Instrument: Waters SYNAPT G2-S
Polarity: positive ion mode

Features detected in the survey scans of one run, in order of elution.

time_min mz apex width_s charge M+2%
0.30 197.909 6.9e2 16 - -
0.71 142.949 1.6e3 32 - -
0.77 123.056 2.2e3 24 - -
0.77 114.092 2.1e3 17 - -
0.77 218.987 1.8e3 24 - -
0.77 219.048 1.7e3 12 - -
0.85 142.939 2.5e3 13 - -
0.85 126.055 2.0e3 17 - -
0.85 258.981 1.5e3 17 - -
0.85 423.145 1.3e3 20 - -
0.85 127.051 1.1e3 17 - -
0.85 147.077 9.9e2 20 - -
0.85 183.076 9.7e2 20 - -
0.85 200.128 8.2e2 45 - -
0.85 186.111 8.0e2 37 - -
0.91 160.097 2.5e3 17 - -
0.91 230.139 2.4e3 12 - -
0.91 328.957 1.8e3 15 - -
0.91 299.933 1.7e3 12 - -
0.91 284.074 1.6e3 12 - -
0.91 154.062 1.6e3 24 - -
0.91 158.093 1.5e3 20 - -
0.91 354.128 1.5e3 15 - -
0.91 223.937 1.3e3 24 - -
0.91 261.093 1.2e3 17 - -
0.91 261.988 1.2e3 15 - -
0.91 140.034 7.1e2 15 - -
0.99 124.051 2.7e3 15 - -
0.99 224.053 2.5e3 15 - -
0.99 173.961 1.7e3 24 - -
0.99 154.087 1.5e3 37 - -
0.99 364.063 1.2e3 15 - -
0.99 172.041 8.3e2 25 - -
1.05 150.055 2.7e3 32 - -
1.05 230.114 2.6e3 37 - -
1.05 306.154 2.4e3 20 - -
1.05 190.017 2.0e3 17 - -
1.05 360.031 1.8e3 20 - -
1.05 197.006 1.7e3 17 - -
1.05 229.032 1.6e3 25 - -
1.05 124.991 1.2e3 17 - -
1.05 347.035 1.1e3 17 - -
1.05 178.051 9.2e2 20 - -
1.05 308.085 8.6e2 24 - -
1.05 276.181 5.6e2 17 - -
1.10 184.097 2.5e3 15 - -
1.10 274.103 2.2e3 25 - -
1.10 112.051 2.1e3 32 - -
1.10 235.079 1.6e3 25 - -
1.10 224.067 1.5e3 15 - -
1.10 256.092 1.5e3 32 - -
1.10 269.160 1.2e3 15 - -
1.10 322.036 8.7e2 25 - -
1.10 313.083 8.1e2 24 - -
1.18 365.173 2.4e3 17 - -
1.18 269.110 2.2e3 37 - -
1.18 119.017 1.3e3 25 - -
1.18 310.100 1.2e3 24 - -
1.18 339.093 1.0e3 20 - -
1.18 274.165 9.9e2 20 - -
1.18 294.102 9.2e2 17 - -
1.18 121.076 9.2e2 20 - -
1.18 280.096 7.9e2 53 - -
1.18 356.169 7.5e2 28 - -
1.18 186.149 6.2e2 15 - -
1.24 163.087 2.4e3 20 - -
1.24 169.048 2.3e3 20 - -
1.24 288.122 2.3e3 28 - -
1.24 167.081 2.2e3 40 - -
1.24 213.087 2.0e3 17 - -
1.24 149.071 1.8e3 17 - -
1.24 169.097 1.6e3 28 - -
1.24 267.078 1.5e3 17 - -
1.24 182.997 1.2e3 17 - -
1.24 408.126 1.0e3 20 - -
1.24 283.140 9.7e2 17 - -
1.24 215.089 9.2e2 23 - -
1.24 193.046 6.6e2 28 - -
1.32 243.042 2.6e3 20 - -
1.32 196.059 1.9e3 17 - -
1.32 185.042 1.4e3 17 - -
1.32 165.016 1.4e3 17 - -
1.32 153.912 6.4e2 32 - -
1.32 164.931 5.5e2 17 - -
1.32 164.986 4.9e2 40 - -
1.38 359.035 2.7e3 20 - -
1.38 108.045 2.5e3 28 - -
1.38 199.059 2.3e3 17 - -
1.38 189.044 1.9e3 12 - -
1.38 171.063 1.8e3 25 - -
1.38 166.123 1.7e3 17 - -
1.38 235.049 9.5e2 17 - -
1.38 395.081 7.2e2 25 - -
1.46 159.065 2.5e3 28 - -
1.46 140.082 1.7e3 17 - -
1.46 413.265 8.8e2 44 - -
1.46 197.079 7.6e2 17 - -
1.46 193.930 7.0e2 40 - -
1.52 190.933 1.5e3 32 - -
1.52 268.910 1.1e3 16 - -
1.52 250.960 9.9e2 20 - -
1.52 151.923 9.3e2 20 - -
1.52 126.972 7.2e2 37 - -
1.52 115.966 6.4e2 28 - -
1.52 238.002 5.7e2 15 - -
1.52 158.962 5.6e2 28 - -
1.52 181.933 3.8e2 28 - -
1.57 137.988 2.3e3 45 - -
1.57 195.912 1.8e3 28 - -
1.57 191.940 9.2e2 28 - -
1.57 130.967 8.0e2 32 - -
1.57 208.944 7.5e2 20 - -
1.57 218.928 5.6e2 20 - -
1.65 112.956 8.6e2 40 - -
1.65 139.989 6.8e2 40 - -
1.79 143.035 2.5e3 20 - -
1.79 142.087 2.2e3 12 - -
1.79 132.066 2.1e3 17 - -
1.85 224.128 2.6e3 34 - -
1.85 307.166 2.5e3 25 - -
1.85 126.055 2.0e3 22 - -
1.85 162.092 1.9e3 17 - -
1.94 440.155 2.5e3 24 - -
1.94 415.121 2.4e3 50 - -
1.94 274.092 2.2e3 25 - -
1.94 299.109 2.2e3 53 - -
1.94 294.134 2.1e3 46 - -
1.94 370.112 2.1e3 24 - -
1.94 210.076 2.0e3 51 - -
1.94 239.140 1.8e3 37 - -
1.94 438.137 1.7e3 38 - -
2.00 141.055 2.6e3 33 - -
2.00 280.117 2.6e3 26 - -
2.00 380.133 2.4e3 21 - -
2.00 208.133 2.4e3 24 - -
2.00 187.108 2.4e3 37 - -
2.00 145.064 2.3e3 34 - -
2.00 121.065 1.8e3 83 - -
2.00 410.144 1.7e3 41 - -
2.00 282.133 1.5e3 38 - -
2.00 162.022 1.5e3 37 - -
2.06 264.124 2.7e3 29 - -
2.06 382.115 2.5e3 34 - -
2.06 369.115 2.5e3 38 - -
2.06 265.068 2.5e3 29 - -
2.06 183.065 2.4e3 42 - -
2.06 425.105 2.4e3 29 - -
2.06 354.085 2.1e3 33 - -
2.06 199.095 2.1e3 38 - -
2.06 161.060 1.7e3 65 - -
2.06 356.099 1.5e3 37 - -
2.06 269.098 1.4e3 29 - -
2.14 189.054 2.4e3 37 - -
2.14 306.135 2.3e3 36 - -
2.20 227.139 2.4e3 26 - -
2.20 244.096 1.7e3 87 - -
2.28 264.087 2.6e3 42 - -
2.34 320.151 1.1e3 17 - -
2.42 253.105 2.4e3 33 - -
2.42 323.109 2.3e3 33 - -
2.42 293.100 1.9e3 37 - -
2.42 297.130 1.6e3 54 - -
2.48 449.105 2.7e3 34 - -
2.48 305.100 2.6e3 16 - -
2.48 235.096 2.5e3 61 - -
2.48 453.136 2.3e3 37 - -
2.48 203.070 2.2e3 46 - -
2.48 180.138 2.1e3 20 - -
2.48 273.075 1.8e3 25 - -
2.48 318.227 1.8e3 25 - -
2.54 403.101 2.1e3 24 - -
2.54 291.122 1.7e3 29 - -
2.54 471.182 1.2e3 17 - -
2.54 261.112 9.4e2 74 - -
2.62 107.086 2.4e3 34 - -
2.62 277.108 2.4e3 25 - -
2.62 131.086 2.3e3 58 - -
2.62 298.072 1.8e3 33 - -
2.62 453.173 1.6e3 29 - -
2.62 237.111 1.4e3 41 - -
2.62 277.142 1.4e3 36 - -
2.62 177.091 1.3e3 54 - -
2.62 229.086 1.3e3 41 - -
2.62 193.123 1.2e3 114 - -
2.62 279.122 1.2e3 20 - -
2.68 433.110 2.5e3 53 - -
2.68 371.131 1.6e3 41 - -
2.68 447.126 9.4e2 37 - -
2.68 175.112 9.1e2 50 - -
2.76 119.086 1.7e3 58 - -
2.76 245.117 9.2e2 29 - -
2.90 219.102 2.6e3 16 - -
2.90 252.123 2.3e3 37 - -
2.90 384.133 2.1e3 44 - -
2.90 178.087 1.5e3 17 - -
2.90 353.121 1.4e3 54 - -
2.90 417.114 9.6e2 45 - -
2.90 406.115 7.9e2 50 - -
2.96 451.159 2.3e3 32 - -
2.96 231.063 2.1e3 29 - -
